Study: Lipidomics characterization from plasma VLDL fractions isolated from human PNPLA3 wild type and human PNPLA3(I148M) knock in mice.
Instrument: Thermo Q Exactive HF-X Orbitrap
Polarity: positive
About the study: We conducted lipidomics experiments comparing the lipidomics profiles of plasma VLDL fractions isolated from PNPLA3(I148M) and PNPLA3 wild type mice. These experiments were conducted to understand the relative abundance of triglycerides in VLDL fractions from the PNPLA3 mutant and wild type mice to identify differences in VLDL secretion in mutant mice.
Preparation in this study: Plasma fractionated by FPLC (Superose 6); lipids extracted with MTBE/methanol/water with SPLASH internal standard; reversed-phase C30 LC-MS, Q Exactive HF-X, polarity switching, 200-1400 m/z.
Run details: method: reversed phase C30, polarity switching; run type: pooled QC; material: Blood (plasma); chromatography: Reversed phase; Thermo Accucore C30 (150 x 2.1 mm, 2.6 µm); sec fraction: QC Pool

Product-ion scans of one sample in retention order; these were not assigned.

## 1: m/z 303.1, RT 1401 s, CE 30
57.0 ... 0.472
65.0 ... 0.368
67.7 ... 0.471
70.6 ... 0.387
72.9 ... 0.429
73.6 ... 0.433
81.9 ... 0.430
85.9 ... 0.399
102.1 ... 0.415
141.2 ... 0.407
148.5 ... 0.409
222.6 ... 1.000
222.6 ... 0.758
301.5 ... 0.704

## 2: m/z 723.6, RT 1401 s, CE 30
56.1 ... 0.429
60.2 ... 0.468
68.0 ... 0.477
68.1 ... 0.504
86.7 ... 0.439
90.7 ... 0.459
93.8 ... 0.447
99.0 ... 0.439
119.0 ... 0.486
135.5 ... 0.502
301.5 ... 0.759
301.5 ... 1.000
469.6 ... 0.512
632.6 ... 0.438

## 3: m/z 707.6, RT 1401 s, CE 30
58.9 ... 0.221
63.0 ... 0.206
64.1 ... 0.189
68.3 ... 0.237
71.2 ... 0.233
119.2 ... 0.191
164.9 ... 0.189
222.1 ... 1.000
276.5 ... 0.215
301.5 ... 0.222
301.5 ... 0.202
383.9 ... 0.222
484.0 ... 0.214
618.6 ... 0.202

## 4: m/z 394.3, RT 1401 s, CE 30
56.8 ... 0.289
68.2 ... 0.290
71.0 ... 0.303
77.2 ... 0.288
77.4 ... 0.287
101.4 ... 0.355
101.8 ... 0.290
102.4 ... 0.315
103.0 ... 0.282
117.0 ... 0.287
207.1 ... 0.312
224.3 ... 1.000
237.0 ... 0.331
347.9 ... 0.354

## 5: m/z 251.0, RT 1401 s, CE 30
59.0 ... 0.676
65.4 ... 0.696
65.4 ... 0.662
65.5 ... 0.646
68.1 ... 0.634
68.2 ... 0.671
74.1 ... 0.700
112.9 ... 0.653
114.4 ... 0.631
132.5 ... 0.673
143.5 ... 0.640
188.0 ... 0.712
225.4 ... 0.872
225.4 ... 1.000

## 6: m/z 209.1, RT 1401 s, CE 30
58.9 ... 0.738
59.0 ... 0.732
63.3 ... 0.746
68.8 ... 1.000
71.0 ... 0.661
79.5 ... 0.759
81.1 ... 0.742
85.3 ... 0.945
85.3 ... 0.768
98.4 ... 0.820
113.4 ... 0.815
193.1 ... 0.777

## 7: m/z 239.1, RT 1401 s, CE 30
62.1 ... 0.391
65.6 ... 0.381
68.3 ... 0.557
68.4 ... 0.483
71.2 ... 0.407
74.3 ... 0.386
77.5 ... 0.455
80.9 ... 0.391
81.0 ... 0.417
84.7 ... 0.503
122.3 ... 0.399
182.7 ... 0.387
184.2 ... 0.456
223.2 ... 1.000

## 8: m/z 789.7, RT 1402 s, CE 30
68.1 ... 0.239
68.2 ... 0.244
74.1 ... 0.245
77.3 ... 0.239
77.4 ... 0.275
91.4 ... 0.245
176.4 ... 0.232
191.3 ... 0.236
221.8 ... 1.000
234.8 ... 0.254
301.5 ... 0.491
459.1 ... 0.236
536.9 ... 0.233
623.0 ... 0.296

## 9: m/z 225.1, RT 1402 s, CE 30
65.5 ... 1.000
65.5 ... 0.882
66.9 ... 0.792
68.1 ... 0.940
68.1 ... 0.727
68.2 ... 0.843
71.1 ... 0.833
73.8 ... 0.750
80.9 ... 0.767
95.6 ... 0.841
98.8 ... 0.741
148.1 ... 0.857
154.0 ... 0.732
178.7 ... 0.721

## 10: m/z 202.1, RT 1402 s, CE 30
54.6 ... 0.879
60.6 ... 0.782
62.1 ... 0.765
63.0 ... 0.763
65.5 ... 0.917
68.1 ... 0.825
71.1 ... 1.000
90.0 ... 0.861
107.7 ... 0.778
144.5 ... 0.875
149.9 ... 0.983
182.1 ... 0.971
186.9 ... 0.873
198.7 ... 0.960

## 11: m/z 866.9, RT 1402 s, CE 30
63.4 ... 0.353
65.9 ... 0.349
66.1 ... 0.366
68.7 ... 0.377
78.0 ... 0.370
78.5 ... 0.365
104.3 ... 0.356
136.9 ... 0.392
158.6 ... 0.357
193.1 ... 0.350
301.5 ... 1.000
389.9 ... 0.353
424.8 ... 0.349
433.1 ... 0.342

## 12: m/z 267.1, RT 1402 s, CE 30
59.9 ... 0.740
65.5 ... 0.920
65.6 ... 0.749
68.2 ... 0.839
68.3 ... 1.000
75.4 ... 0.731
77.3 ... 0.740
77.5 ... 0.769
92.3 ... 0.825
134.6 ... 0.873
154.2 ... 0.867
166.9 ... 0.815
201.6 ... 0.804
219.4 ... 0.767

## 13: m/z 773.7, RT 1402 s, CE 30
65.5 ... 0.602
69.5 ... 0.445
72.7 ... 0.500
102.1 ... 0.509
138.1 ... 0.466
160.4 ... 0.441
193.4 ... 0.449
224.8 ... 1.000
247.6 ... 0.454
301.5 ... 0.469
364.3 ... 0.536
415.6 ... 0.475
496.8 ... 0.500
621.2 ... 0.569

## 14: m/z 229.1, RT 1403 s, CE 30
54.3 ... 0.286
56.6 ... 0.281
68.2 ... 0.355
74.0 ... 0.288
79.8 ... 0.312
80.1 ... 0.283
84.5 ... 0.316
84.9 ... 0.351
135.6 ... 0.298
223.7 ... 0.364
223.7 ... 1.000

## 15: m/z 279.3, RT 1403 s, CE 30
56.4 ... 0.368
59.4 ... 0.382
64.8 ... 0.392
67.1 ... 0.414
120.4 ... 0.369
123.9 ... 0.362
124.3 ... 0.362
134.0 ... 0.348
223.7 ... 1.000
223.7 ... 0.467
226.2 ... 0.353
232.5 ... 0.338
274.9 ... 0.368
277.2 ... 0.406

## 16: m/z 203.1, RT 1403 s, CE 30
50.2 ... 0.747
50.5 ... 0.761
65.5 ... 0.682
72.3 ... 1.000
74.0 ... 0.951
95.7 ... 0.846
97.2 ... 0.896
113.3 ... 0.834
130.8 ... 0.906
132.6 ... 0.766
161.7 ... 0.757
191.9 ... 0.779

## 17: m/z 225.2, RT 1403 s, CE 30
62.8 ... 0.892
62.8 ... 0.910
65.4 ... 0.883
65.4 ... 0.844
66.2 ... 0.918
77.2 ... 0.961
78.8 ... 0.871
102.1 ... 1.000
104.4 ... 0.834
109.7 ... 0.918
148.5 ... 0.822
200.8 ... 0.827

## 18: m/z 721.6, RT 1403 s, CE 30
52.6 ... 0.428
58.7 ... 0.478
68.6 ... 0.460
68.7 ... 0.456
171.0 ... 0.552
196.7 ... 0.460
214.7 ... 0.450
230.2 ... 0.492
301.5 ... 1.000
301.5 ... 0.521
312.0 ... 0.487
408.0 ... 0.482
604.7 ... 0.436
679.3 ... 0.487

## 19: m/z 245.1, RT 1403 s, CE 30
50.7 ... 0.277
50.8 ... 0.303
68.3 ... 0.359
77.0 ... 0.283
106.1 ... 0.333
107.5 ... 0.311
113.3 ... 0.345
142.1 ... 0.341
196.9 ... 0.386
225.5 ... 0.331
225.6 ... 1.000
228.3 ... 0.356
230.5 ... 0.416

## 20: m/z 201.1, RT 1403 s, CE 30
59.5 ... 0.816
60.2 ... 0.749
63.0 ... 1.000
63.7 ... 0.733
64.0 ... 0.776
68.2 ... 0.775
68.2 ... 0.880
74.1 ... 0.788
81.0 ... 0.765
92.9 ... 0.813
105.7 ... 0.796
110.7 ... 0.938
158.2 ... 0.771
193.1 ... 0.863

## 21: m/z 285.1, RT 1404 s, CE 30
54.8 ... 0.297
68.7 ... 0.282
75.9 ... 0.312
91.6 ... 0.313
95.7 ... 0.310
97.3 ... 0.295
103.1 ... 0.279
107.7 ... 0.319
111.5 ... 0.276
156.6 ... 0.282
164.7 ... 0.270
185.0 ... 0.329
194.2 ... 0.347
223.5 ... 1.000

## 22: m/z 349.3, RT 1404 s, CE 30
63.0 ... 0.221
63.0 ... 0.230
63.0 ... 0.221
63.0 ... 0.224
63.8 ... 0.220
68.3 ... 0.216
71.0 ... 0.216
71.2 ... 0.208
84.7 ... 0.228
100.2 ... 0.236
102.4 ... 0.307
259.0 ... 0.204
301.5 ... 1.000
326.4 ... 0.218

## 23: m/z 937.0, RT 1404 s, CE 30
65.4 ... 0.437
68.1 ... 0.469
68.1 ... 0.492
68.2 ... 0.469
80.1 ... 0.462
131.5 ... 0.432
137.7 ... 0.493
204.9 ... 0.450
225.5 ... 0.470
225.5 ... 1.000
319.4 ... 0.462
528.7 ... 0.445
733.9 ... 0.525
792.2 ... 0.587

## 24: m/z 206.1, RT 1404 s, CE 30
52.0 ... 0.882
66.1 ... 0.864
66.1 ... 0.934
68.8 ... 0.917
95.0 ... 0.873
103.6 ... 0.851
109.4 ... 0.894
127.5 ... 0.817
132.1 ... 1.000
136.2 ... 0.878
143.6 ... 0.990
150.0 ... 0.918
179.8 ... 0.877
180.9 ... 0.899

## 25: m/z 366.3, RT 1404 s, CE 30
51.9 ... 0.245
57.3 ... 0.252
63.9 ... 0.226
65.6 ... 0.280
65.7 ... 0.258
68.4 ... 0.333
68.4 ... 0.304
76.0 ... 0.236
79.8 ... 0.219
88.1 ... 0.264
145.5 ... 0.280
301.5 ... 1.000
319.3 ... 0.242
326.6 ... 0.329

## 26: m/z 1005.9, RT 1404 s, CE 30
71.1 ... 0.396
71.8 ... 0.394
88.5 ... 0.425
97.4 ... 0.383
101.3 ... 0.357
111.2 ... 0.356
135.6 ... 0.385
170.0 ... 0.359
170.5 ... 0.376
223.1 ... 0.359
224.2 ... 1.000
270.5 ... 0.434
283.2 ... 0.437
416.1 ... 0.572

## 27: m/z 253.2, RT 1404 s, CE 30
61.5 ... 0.706
65.0 ... 0.751
65.5 ... 1.000
91.1 ... 0.982
97.9 ... 0.723
116.5 ... 0.983
118.0 ... 0.776
159.1 ... 0.752
166.7 ... 0.759
189.1 ... 0.793

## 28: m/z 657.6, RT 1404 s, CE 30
52.2 ... 0.427
57.4 ... 0.369
58.6 ... 0.372
62.9 ... 0.394
68.1 ... 0.430
84.4 ... 0.478
105.2 ... 0.441
184.4 ... 0.386
197.0 ... 0.435
225.3 ... 1.000
248.1 ... 0.409
280.7 ... 0.404
487.0 ... 0.427
572.2 ... 0.434

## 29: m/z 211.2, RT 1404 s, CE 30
58.7 ... 0.855
58.8 ... 0.865
63.4 ... 0.805
68.7 ... 0.843
71.5 ... 0.834
75.2 ... 0.828
78.1 ... 0.806
81.6 ... 0.827
86.4 ... 0.885
114.0 ... 1.000
117.7 ... 0.856
131.2 ... 0.890
154.7 ... 0.840
192.5 ... 0.852

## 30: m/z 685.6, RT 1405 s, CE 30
65.4 ... 0.364
65.6 ... 0.367
74.0 ... 0.382
80.9 ... 0.424
127.6 ... 0.375
174.6 ... 0.360
194.0 ... 0.363
207.8 ... 0.403
223.8 ... 1.000
232.6 ... 0.423
306.1 ... 0.367
313.4 ... 0.368
359.4 ... 0.396
679.3 ... 0.459

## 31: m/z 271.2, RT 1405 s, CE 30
63.0 ... 0.228
68.2 ... 0.239
70.1 ... 0.255
70.5 ... 0.234
71.0 ... 0.313
71.1 ... 0.272
92.8 ... 0.256
138.1 ... 0.236
178.3 ... 0.229
197.9 ... 0.221
217.2 ... 0.224
222.7 ... 1.000
235.4 ... 0.273
235.7 ... 0.244

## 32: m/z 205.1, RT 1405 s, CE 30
53.1 ... 0.888
58.3 ... 0.867
62.6 ... 0.901
63.3 ... 0.973
65.2 ... 0.900
73.9 ... 0.944
77.1 ... 0.945
80.8 ... 0.979
81.7 ... 1.000
83.2 ... 0.939
121.3 ... 0.869
136.1 ... 0.948
151.2 ... 0.934
180.2 ... 0.939

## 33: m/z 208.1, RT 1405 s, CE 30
54.6 ... 0.893
55.4 ... 0.793
58.9 ... 0.856
59.9 ... 1.000
64.6 ... 0.798
68.5 ... 0.870
70.2 ... 0.788
93.5 ... 0.934
107.2 ... 0.845
108.8 ... 0.828
113.4 ... 0.745
116.1 ... 0.786
148.7 ... 0.906
181.4 ... 0.889

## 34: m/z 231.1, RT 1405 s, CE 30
54.9 ... 0.261
59.0 ... 0.277
60.5 ... 0.254
60.6 ... 0.333
63.0 ... 0.273
65.5 ... 0.344
68.2 ... 0.329
84.7 ... 0.275
91.1 ... 0.283
97.2 ... 0.288
125.1 ... 0.300
151.8 ... 0.338
221.9 ... 1.000
221.9 ... 0.711

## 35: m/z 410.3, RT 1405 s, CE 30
58.2 ... 0.365
62.9 ... 0.373
62.9 ... 0.366
65.4 ... 0.413
69.3 ... 0.423
71.0 ... 0.408
77.3 ... 0.371
102.1 ... 0.501
150.5 ... 0.362
225.3 ... 1.000
253.5 ... 0.358
299.3 ... 0.378
305.3 ... 0.356
410.3 ... 0.391

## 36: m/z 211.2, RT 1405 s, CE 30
70.9 ... 0.867
74.1 ... 0.860
77.2 ... 0.967
86.6 ... 0.861
118.7 ... 0.833
119.7 ... 0.854
122.2 ... 0.886
127.5 ... 0.975
149.2 ... 0.856
154.0 ... 0.944
188.3 ... 0.927
193.6 ... 1.000
196.6 ... 0.972
203.2 ... 0.894

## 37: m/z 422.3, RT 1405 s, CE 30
68.1 ... 0.489
92.6 ... 0.461
92.7 ... 0.455
98.8 ... 0.458
152.2 ... 0.509
155.4 ... 0.456
173.8 ... 0.464
194.8 ... 0.468
224.3 ... 1.000
230.1 ... 0.502
233.4 ... 0.470
244.5 ... 0.471
261.3 ... 0.477
276.9 ... 0.450

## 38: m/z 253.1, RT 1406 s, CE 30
56.3 ... 0.845
63.1 ... 0.818
63.1 ... 0.916
71.3 ... 1.000
72.8 ... 0.857
74.3 ... 0.796
74.4 ... 0.976
75.7 ... 0.804
84.7 ... 0.938
98.6 ... 0.844
111.7 ... 0.817
155.3 ... 0.873
158.0 ... 0.935
222.0 ... 0.933

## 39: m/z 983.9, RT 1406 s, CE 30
84.8 ... 0.343
102.1 ... 0.502
115.3 ... 0.381
127.5 ... 0.327
136.4 ... 0.357
193.2 ... 0.323
211.2 ... 0.327
235.4 ... 0.319
301.5 ... 1.000
381.6 ... 0.360
415.5 ... 0.335
469.1 ... 0.349
663.9 ... 0.330
946.6 ... 0.368

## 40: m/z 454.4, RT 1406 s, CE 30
80.9 ... 0.639
84.8 ... 0.651
116.0 ... 0.614
140.7 ... 0.641
177.4 ... 0.766
206.0 ... 0.593
227.6 ... 0.642
300.8 ... 0.656
301.5 ... 1.000
316.4 ... 0.707
358.2 ... 0.701
397.3 ... 0.636
400.0 ... 0.577
422.9 ... 0.691

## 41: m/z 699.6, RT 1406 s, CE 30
56.3 ... 0.375
60.0 ... 0.359
60.9 ... 0.371
71.6 ... 0.348
77.8 ... 0.353
160.1 ... 0.365
175.7 ... 0.372
195.2 ... 0.377
214.1 ... 0.374
260.4 ... 0.358
263.3 ... 0.414
301.5 ... 1.000
372.2 ... 0.358
528.8 ... 0.369

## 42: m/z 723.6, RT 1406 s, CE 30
65.6 ... 0.281
68.2 ... 0.228
68.4 ... 0.213
71.2 ... 0.222
113.9 ... 0.221
121.6 ... 0.216
148.6 ... 0.220
172.2 ... 0.293
222.7 ... 1.000
252.9 ... 0.220
290.1 ... 0.244
301.5 ... 0.389
499.7 ... 0.225
720.1 ... 0.229

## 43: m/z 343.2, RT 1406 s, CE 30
51.3 ... 0.279
55.4 ... 0.275
57.3 ... 0.270
62.8 ... 0.290
81.1 ... 0.323
84.7 ... 0.294
97.4 ... 0.257
102.1 ... 0.288
118.9 ... 0.255
119.3 ... 0.259
149.0 ... 0.254
223.3 ... 1.000
244.3 ... 0.278
245.6 ... 0.352

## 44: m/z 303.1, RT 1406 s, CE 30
50.1 ... 0.263
62.9 ... 0.269
65.6 ... 0.321
67.0 ... 0.261
68.2 ... 0.261
68.3 ... 0.257
74.2 ... 0.272
77.3 ... 0.258
80.8 ... 0.262
128.8 ... 0.264
174.6 ... 0.273
191.7 ... 0.277
222.6 ... 1.000
301.5 ... 0.356

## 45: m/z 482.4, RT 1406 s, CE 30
58.4 ... 0.237
66.1 ... 0.239
80.8 ... 0.267
93.8 ... 0.258
95.0 ... 0.252
205.2 ... 0.245
221.3 ... 1.000
221.3 ... 0.653
230.2 ... 0.216
301.5 ... 0.313
348.0 ... 0.289
408.1 ... 0.244
446.4 ... 0.241
465.6 ... 0.257

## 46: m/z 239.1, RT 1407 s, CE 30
53.5 ... 0.738
56.3 ... 0.723
65.5 ... 0.767
65.8 ... 0.739
68.2 ... 0.899
68.5 ... 0.852
79.4 ... 0.753
134.6 ... 0.816
135.8 ... 0.779
136.5 ... 0.937
141.6 ... 1.000
145.4 ... 0.861
183.3 ... 0.774
211.7 ... 0.909

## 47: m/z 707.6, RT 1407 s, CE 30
64.7 ... 0.336
65.7 ... 0.341
71.2 ... 0.393
77.6 ... 0.362
79.7 ... 0.339
122.8 ... 0.331
140.4 ... 0.340
222.1 ... 1.000
222.1 ... 0.643
301.5 ... 0.547
386.0 ... 0.356
402.6 ... 0.354
471.2 ... 0.380
488.3 ... 0.440

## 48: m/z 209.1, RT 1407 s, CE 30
71.0 ... 1.000
72.4 ... 0.772
78.8 ... 0.700
81.6 ... 0.754
84.4 ... 0.725
88.5 ... 0.847
96.6 ... 0.807
101.3 ... 0.694
107.7 ... 0.704
108.2 ... 0.793
115.0 ... 0.762
147.7 ... 0.738
170.0 ... 0.759
183.1 ... 0.767

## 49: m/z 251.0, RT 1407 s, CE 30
63.5 ... 0.461
63.5 ... 0.450
66.1 ... 0.461
68.8 ... 0.491
111.3 ... 0.454
166.0 ... 0.500
180.5 ... 0.467
202.3 ... 0.449
207.9 ... 0.516
216.9 ... 0.459
218.3 ... 0.549
224.2 ... 0.785
224.3 ... 1.000
241.7 ... 0.460

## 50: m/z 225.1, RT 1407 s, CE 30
52.4 ... 0.428
62.9 ... 0.429
63.0 ... 0.487
65.5 ... 0.410
65.5 ... 0.404
71.2 ... 0.505
71.2 ... 0.578
73.1 ... 0.443
74.2 ... 0.413
77.4 ... 0.475
86.9 ... 0.426
123.8 ... 0.416
165.8 ... 0.490
223.2 ... 1.000

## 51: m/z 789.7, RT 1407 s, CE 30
62.8 ... 0.572
68.2 ... 0.557
71.0 ... 0.722
119.5 ... 0.590
159.1 ... 0.609
173.7 ... 0.517
205.6 ... 0.520
223.1 ... 0.903
223.1 ... 1.000
226.7 ... 0.524
275.2 ... 0.547
468.9 ... 0.521
551.3 ... 0.590
663.8 ... 0.613

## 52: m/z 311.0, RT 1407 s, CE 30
63.5 ... 0.287
64.9 ... 0.282
66.1 ... 0.311
68.8 ... 0.307
81.6 ... 0.295
104.7 ... 0.286
109.5 ... 0.318
151.4 ... 0.282
153.8 ... 0.312
155.5 ... 0.293
178.8 ... 0.337
223.1 ... 0.456
223.1 ... 1.000
301.5 ... 0.419

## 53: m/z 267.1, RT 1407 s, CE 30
51.1 ... 0.188
63.0 ... 0.260
65.6 ... 0.203
68.3 ... 0.216
68.4 ... 0.257
71.1 ... 0.194
80.5 ... 0.178
86.3 ... 0.231
111.3 ... 0.220
146.8 ... 0.214
221.9 ... 1.000

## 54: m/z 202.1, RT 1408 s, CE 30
59.1 ... 0.748
65.6 ... 0.754
65.6 ... 0.993
68.3 ... 0.814
68.3 ... 0.750
71.2 ... 0.778
77.4 ... 0.923
85.7 ... 0.828
89.0 ... 1.000
120.6 ... 0.913
131.9 ... 0.877
160.7 ... 0.902
161.4 ... 0.828
197.5 ... 0.851

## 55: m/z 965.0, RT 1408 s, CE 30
68.8 ... 0.238
86.4 ... 0.223
139.2 ... 0.247
152.3 ... 0.246
155.0 ... 0.241
301.5 ... 1.000
309.9 ... 0.264
570.6 ... 0.259
615.1 ... 0.283
654.9 ... 0.247
696.8 ... 0.264
757.3 ... 0.297
790.2 ... 0.274
798.0 ... 0.322

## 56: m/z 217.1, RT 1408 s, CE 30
55.6 ... 0.731
63.0 ... 0.806
65.6 ... 0.876
68.2 ... 0.835
68.3 ... 0.688
68.3 ... 1.000
68.8 ... 0.753
71.2 ... 0.715
74.1 ... 0.754
74.2 ... 0.803
88.8 ... 0.782
105.3 ... 0.922
113.5 ... 0.694
126.5 ... 0.823

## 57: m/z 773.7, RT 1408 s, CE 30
65.5 ... 0.202
65.6 ... 0.208
68.2 ... 0.222
71.1 ... 0.200
80.3 ... 0.200
183.2 ... 0.218
222.2 ... 1.000
225.6 ... 0.222
301.5 ... 0.354
333.1 ... 0.219
416.5 ... 0.219
478.3 ... 0.223
724.9 ... 0.213
743.4 ... 0.262

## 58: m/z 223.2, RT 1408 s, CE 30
54.4 ... 1.000
63.5 ... 0.876
65.9 ... 0.863
68.7 ... 0.873
68.7 ... 0.970
68.7 ... 0.954
68.9 ... 0.829
71.4 ... 0.929
74.7 ... 0.860
112.0 ... 0.914
120.6 ... 0.965
128.5 ... 0.807
186.8 ... 0.996
191.3 ... 0.986

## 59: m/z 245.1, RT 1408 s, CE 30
60.1 ... 0.633
68.2 ... 0.653
74.0 ... 0.615
74.1 ... 0.655
80.7 ... 0.628
80.9 ... 0.580
84.5 ... 0.629
88.5 ... 0.561
92.1 ... 0.582
97.3 ... 0.833
125.3 ... 0.590
144.3 ... 0.596
225.6 ... 0.849
225.6 ... 1.000

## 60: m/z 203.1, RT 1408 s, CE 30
56.6 ... 0.741
58.5 ... 0.642
65.4 ... 0.724
65.5 ... 0.653
65.5 ... 0.694
71.0 ... 1.000
71.0 ... 0.692
74.1 ... 0.686
84.3 ... 0.706
92.4 ... 0.768
97.5 ... 0.812
107.6 ... 0.705
137.9 ... 0.702
199.4 ... 0.816

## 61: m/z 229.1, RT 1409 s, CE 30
58.5 ... 0.315
62.9 ... 0.356
65.5 ... 0.361
68.2 ... 0.402
74.0 ... 0.348
79.8 ... 0.306
82.6 ... 0.311
84.5 ... 0.304
103.5 ... 0.318
125.6 ... 0.361
136.7 ... 0.337
143.0 ... 0.309
152.6 ... 0.305
225.3 ... 1.000

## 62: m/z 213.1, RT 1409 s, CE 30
56.7 ... 0.800
58.8 ... 0.738
61.0 ... 0.840
63.5 ... 0.743
68.7 ... 0.863
68.8 ... 0.786
73.8 ... 0.851
78.0 ... 0.793
91.1 ... 1.000
114.4 ... 0.864
163.1 ... 0.806
188.5 ... 0.819
194.5 ... 0.844
209.2 ... 0.928

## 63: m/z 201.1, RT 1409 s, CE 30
58.4 ... 1.000
63.0 ... 0.798
71.2 ... 0.861
77.2 ... 0.870
83.0 ... 0.926
91.1 ... 0.856
108.1 ... 0.713
110.3 ... 0.735
129.1 ... 0.833

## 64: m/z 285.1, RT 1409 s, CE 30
58.8 ... 0.567
63.4 ... 0.543
63.5 ... 0.731
68.8 ... 0.591
71.8 ... 0.558
72.0 ... 0.584
86.3 ... 0.565
89.9 ... 0.603
96.0 ... 0.596
106.5 ... 0.577
118.7 ... 0.594
197.0 ... 0.567
223.5 ... 1.000
223.6 ... 0.970

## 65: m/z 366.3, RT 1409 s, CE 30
54.4 ... 0.195
62.9 ... 0.237
65.5 ... 0.197
68.2 ... 0.204
74.1 ... 0.217
74.1 ... 0.256
77.9 ... 0.220
97.9 ... 0.238
100.3 ... 0.187
102.1 ... 0.237
108.6 ... 0.200
180.9 ... 0.237
218.4 ... 0.209
222.6 ... 1.000

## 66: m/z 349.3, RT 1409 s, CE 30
54.3 ... 0.287
62.1 ... 0.269
94.0 ... 0.247
102.4 ... 0.277
104.8 ... 0.344
112.9 ... 0.259
117.2 ... 0.294
244.0 ... 0.309
301.5 ... 1.000

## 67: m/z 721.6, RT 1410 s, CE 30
62.8 ... 0.490
68.0 ... 0.520
68.1 ... 0.505
70.9 ... 0.513
124.9 ... 0.484
163.6 ... 0.512
175.6 ... 0.599
180.4 ... 0.545
240.9 ... 0.500
301.5 ... 1.000
301.5 ... 0.786
318.9 ... 0.492
408.7 ... 0.597
549.4 ... 0.498

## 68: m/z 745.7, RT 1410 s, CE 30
58.7 ... 0.538
58.7 ... 0.497
63.4 ... 0.527
65.9 ... 0.496
77.9 ... 0.544
79.2 ... 0.513
88.5 ... 0.534
144.3 ... 0.513
201.0 ... 0.496
213.9 ... 0.503
301.5 ... 0.729
301.5 ... 1.000
324.6 ... 0.559
585.6 ... 0.568

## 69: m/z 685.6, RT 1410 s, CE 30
53.5 ... 0.353
58.4 ... 0.360
71.2 ... 0.354
80.7 ... 0.359
81.7 ... 0.363
102.0 ... 0.340
126.6 ... 0.357
146.0 ... 0.345
224.2 ... 1.000
234.6 ... 0.358
282.9 ... 0.368
316.5 ... 0.349
388.3 ... 0.372
648.0 ... 0.405

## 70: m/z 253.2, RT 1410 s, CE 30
53.0 ... 0.704
60.0 ... 0.611
61.9 ... 0.616
62.9 ... 0.644
65.5 ... 0.613
65.5 ... 0.720
71.0 ... 0.812
71.1 ... 0.794
84.0 ... 0.621
102.4 ... 0.670
146.6 ... 0.753
151.9 ... 0.714
223.2 ... 0.635
224.9 ... 1.000

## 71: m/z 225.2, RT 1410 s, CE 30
60.6 ... 0.794
62.9 ... 0.876
65.6 ... 0.942
65.6 ... 0.771
68.2 ... 0.947
68.3 ... 1.000
68.3 ... 0.853
70.5 ... 0.917
71.1 ... 0.982
71.1 ... 0.866
71.3 ... 0.860
81.1 ... 0.795
150.4 ... 0.804
155.2 ... 0.867

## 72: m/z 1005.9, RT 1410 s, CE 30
74.0 ... 0.647
185.6 ... 0.700
212.6 ... 0.678
216.0 ... 0.684
225.3 ... 0.885
225.3 ... 1.000
279.4 ... 0.666
428.2 ... 0.729
489.8 ... 0.648
491.6 ... 0.656
499.2 ... 0.656
509.6 ... 0.740
920.0 ... 0.718
923.4 ... 0.770

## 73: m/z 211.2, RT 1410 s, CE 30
54.0 ... 0.708
58.8 ... 0.625
66.0 ... 0.641
68.7 ... 0.637
68.7 ... 0.821
69.6 ... 0.658
74.6 ... 0.688
81.7 ... 0.704
85.4 ... 0.697
86.0 ... 1.000
104.8 ... 0.802
110.2 ... 0.721
154.3 ... 0.659

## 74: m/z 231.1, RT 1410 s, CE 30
51.3 ... 0.320
52.3 ... 0.338
54.3 ... 0.346
55.8 ... 0.422
57.2 ... 0.339
63.0 ... 0.352
68.0 ... 0.427
92.5 ... 0.370
96.9 ... 0.381
149.1 ... 0.349
150.3 ... 0.403
174.7 ... 0.410
189.2 ... 0.362
223.8 ... 1.000

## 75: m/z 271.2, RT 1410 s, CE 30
62.7 ... 0.221
65.2 ... 0.240
67.9 ... 0.229
70.8 ... 0.221
73.8 ... 0.241
90.0 ... 0.214
119.3 ... 0.218
127.5 ... 0.216
130.9 ... 0.215
133.2 ... 0.256
166.2 ... 0.229
184.9 ... 0.215
194.3 ... 0.227
222.7 ... 1.000

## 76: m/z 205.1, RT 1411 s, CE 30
62.6 ... 0.681
62.7 ... 0.774
65.2 ... 0.636
67.7 ... 0.815
67.8 ... 0.723
67.9 ... 0.848
70.6 ... 1.000
84.4 ... 0.610
89.7 ... 0.641
148.5 ... 0.755
166.7 ... 0.758
170.2 ... 0.760

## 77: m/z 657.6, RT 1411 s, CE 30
51.1 ... 0.626
58.5 ... 0.697
58.6 ... 0.616
68.5 ... 0.697
68.5 ... 0.604
68.5 ... 0.663
68.5 ... 0.658
117.9 ... 0.632
133.0 ... 0.661
136.2 ... 0.635
271.7 ... 0.621
301.5 ... 1.000
308.7 ... 0.684
489.9 ... 0.612

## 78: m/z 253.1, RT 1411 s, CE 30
51.2 ... 0.182
62.9 ... 0.210
65.6 ... 0.176
77.4 ... 0.275
77.4 ... 0.208
92.8 ... 0.207
106.5 ... 0.222
107.1 ... 0.205
136.8 ... 0.181
142.1 ... 0.217
153.7 ... 0.191
169.1 ... 0.198
221.9 ... 1.000
253.1 ... 0.194

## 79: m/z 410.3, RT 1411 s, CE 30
57.7 ... 0.340
65.5 ... 0.377
68.2 ... 0.316
68.3 ... 0.340
71.1 ... 0.299
77.5 ... 0.360
88.7 ... 0.339
176.1 ... 0.371
196.7 ... 0.349
221.8 ... 0.985
221.8 ... 1.000
297.6 ... 0.316
301.5 ... 0.633
392.6 ... 0.305

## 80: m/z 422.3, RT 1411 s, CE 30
65.5 ... 0.715
68.1 ... 0.513
68.1 ... 0.624
68.2 ... 0.548
82.6 ... 0.558
98.7 ... 0.513
107.7 ... 0.499
125.8 ... 0.514
165.6 ... 0.510
180.9 ... 0.574
225.3 ... 0.550
225.3 ... 1.000
236.7 ... 0.559
275.4 ... 0.550

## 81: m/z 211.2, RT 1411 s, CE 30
62.2 ... 0.856
65.4 ... 0.753
65.4 ... 0.714
68.2 ... 0.792
68.2 ... 0.832
68.2 ... 0.817
74.1 ... 1.000
77.3 ... 0.684
84.5 ... 0.894
137.6 ... 0.706
159.5 ... 0.724
159.8 ... 0.788
159.9 ... 0.809
174.9 ... 0.705

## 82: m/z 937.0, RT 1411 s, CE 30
71.6 ... 0.429
84.5 ... 0.427
85.4 ... 0.521
90.2 ... 0.498
103.2 ... 0.542
161.0 ... 0.519
175.2 ... 0.519
276.6 ... 0.469
301.5 ... 1.000
301.5 ... 0.917
408.1 ... 0.554
591.5 ... 0.532
840.7 ... 0.537
922.8 ... 0.511

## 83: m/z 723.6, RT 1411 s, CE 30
64.4 ... 0.208
65.7 ... 0.214
66.2 ... 0.211
68.4 ... 0.195
77.6 ... 0.245
77.7 ... 0.218
79.7 ... 0.225
132.8 ... 0.211
148.6 ... 0.242
211.5 ... 0.224
246.1 ... 0.242
301.5 ... 1.000
382.5 ... 0.226
518.1 ... 0.222

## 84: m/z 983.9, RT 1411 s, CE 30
68.2 ... 0.382
68.3 ... 0.420
84.6 ... 0.391
88.5 ... 0.452
111.7 ... 0.398
129.1 ... 0.403
131.8 ... 0.393
238.0 ... 0.402
264.3 ... 0.417
301.5 ... 1.000
445.2 ... 0.439
526.9 ... 0.386
563.6 ... 0.411
874.6 ... 0.424

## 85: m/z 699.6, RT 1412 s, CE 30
61.1 ... 0.372
63.4 ... 0.372
64.8 ... 0.371
71.1 ... 0.355
76.6 ... 0.365
104.6 ... 0.419
182.6 ... 0.415
186.9 ... 0.362
196.3 ... 0.364
199.2 ... 0.391
264.2 ... 0.393
301.5 ... 1.000
315.8 ... 0.407
587.0 ... 0.361

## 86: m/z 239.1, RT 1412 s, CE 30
51.0 ... 0.277
52.2 ... 0.293
56.2 ... 0.299
62.5 ... 0.300
63.1 ... 0.428
65.6 ... 0.323
65.6 ... 0.316
95.8 ... 0.314
101.1 ... 0.308
165.8 ... 0.273
168.8 ... 0.292
222.7 ... 0.529
222.7 ... 1.000
237.2 ... 0.302

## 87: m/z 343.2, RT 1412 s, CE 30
65.6 ... 0.421
68.3 ... 0.335
68.3 ... 0.427
68.3 ... 0.306
71.1 ... 0.412
71.2 ... 0.306
100.2 ... 0.314
124.2 ... 0.316
222.6 ... 0.459
222.6 ... 1.000
272.0 ... 0.393
301.5 ... 0.448
304.9 ... 0.310
337.9 ... 0.313

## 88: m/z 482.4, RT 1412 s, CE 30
51.9 ... 0.257
57.7 ... 0.288
65.5 ... 0.248
65.6 ... 0.261
68.2 ... 0.253
93.6 ... 0.252
118.2 ... 0.287
154.3 ... 0.258
174.0 ... 0.257
223.3 ... 1.000
239.2 ... 0.278
296.9 ... 0.284
301.5 ... 0.482
409.1 ... 0.260

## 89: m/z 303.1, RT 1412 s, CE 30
63.5 ... 0.312
66.0 ... 0.285
99.1 ... 0.304
114.2 ... 0.318
130.9 ... 0.307
156.3 ... 0.377
216.0 ... 0.300
221.3 ... 0.351
223.2 ... 0.382
223.2 ... 1.000
225.1 ... 0.392
301.5 ... 0.457

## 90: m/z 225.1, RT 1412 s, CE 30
53.7 ... 0.841
63.0 ... 0.749
65.5 ... 0.719
68.1 ... 0.778
68.2 ... 0.736
77.4 ... 0.856
87.3 ... 0.824
94.5 ... 0.790
100.9 ... 0.717
110.9 ... 1.000
136.2 ... 0.778
168.4 ... 0.963
176.7 ... 0.784
187.1 ... 0.886

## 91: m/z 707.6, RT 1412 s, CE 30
63.0 ... 0.233
71.1 ... 0.226
90.2 ... 0.230
105.5 ... 0.236
106.8 ... 0.227
222.1 ... 0.358
222.1 ... 1.000
228.5 ... 0.218
251.2 ... 0.234
301.5 ... 0.279
326.0 ... 0.245
439.6 ... 0.222
603.1 ... 0.292
655.5 ... 0.220
